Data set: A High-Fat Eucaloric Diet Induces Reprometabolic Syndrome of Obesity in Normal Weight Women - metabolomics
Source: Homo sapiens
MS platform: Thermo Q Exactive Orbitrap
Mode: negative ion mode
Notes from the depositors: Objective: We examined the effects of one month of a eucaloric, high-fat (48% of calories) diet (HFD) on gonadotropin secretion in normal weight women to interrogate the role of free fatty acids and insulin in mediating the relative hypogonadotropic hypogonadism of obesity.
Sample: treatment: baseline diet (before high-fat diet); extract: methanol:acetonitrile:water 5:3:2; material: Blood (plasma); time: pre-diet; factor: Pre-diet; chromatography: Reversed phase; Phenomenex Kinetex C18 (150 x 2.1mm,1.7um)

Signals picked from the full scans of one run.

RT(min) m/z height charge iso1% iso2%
0.50 185.971 2.1e5 - - -
0.50 146.541 2.1e5 - - -
0.50 115.063 2.0e5 - - -
0.50 257.008 2.0e5 - - -
0.50 169.976 1.9e5 - - -
0.50 244.001 1.3e5 - - -
0.50 73.231 1.3e5 - - -
0.50 292.001 1.1e5 - - -
0.50 195.561 2.5e5 - - -
0.50 298.012 1.9e5 - - -
0.50 125.986 1.5e5 - - -
0.50 545.105 1.4e5 - - -
0.50 355.997 1.0e5 - - -
0.51 321.042 3.5e5 - - -
0.51 273.073 3.0e5 - - -
0.51 129.066 2.3e5 - - -
0.51 373.009 2.1e5 - - -
0.51 240.043 2.1e5 - - -
0.51 283.025 2.0e5 - - -
0.51 107.029 1.8e5 - - -
0.51 186.000 1.6e5 - - -
0.51 169.061 1.6e5 - - -
0.51 361.020 1.6e5 - - -
0.51 323.001 1.5e5 - - -
0.51 98.963 1.1e5 - - -
0.51 73.016 1.0e5 - - -
0.51 913.213 3.8e5 - - -
0.51 217.083 3.8e5 - - -
0.51 141.066 3.6e5 - - -
0.51 353.997 3.0e5 - - -
0.51 352.015 2.9e5 - - -
0.51 495.050 2.8e5 - - -
0.51 175.003 2.6e5 - - -
0.51 246.086 2.5e5 - - -
0.51 283.043 2.1e5 - - -
0.51 719.092 2.1e5 - - -
0.51 247.057 1.9e5 - - -
0.51 345.025 1.9e5 - - -
0.51 387.036 1.9e5 - - -
0.51 969.133 1.8e5 - - -
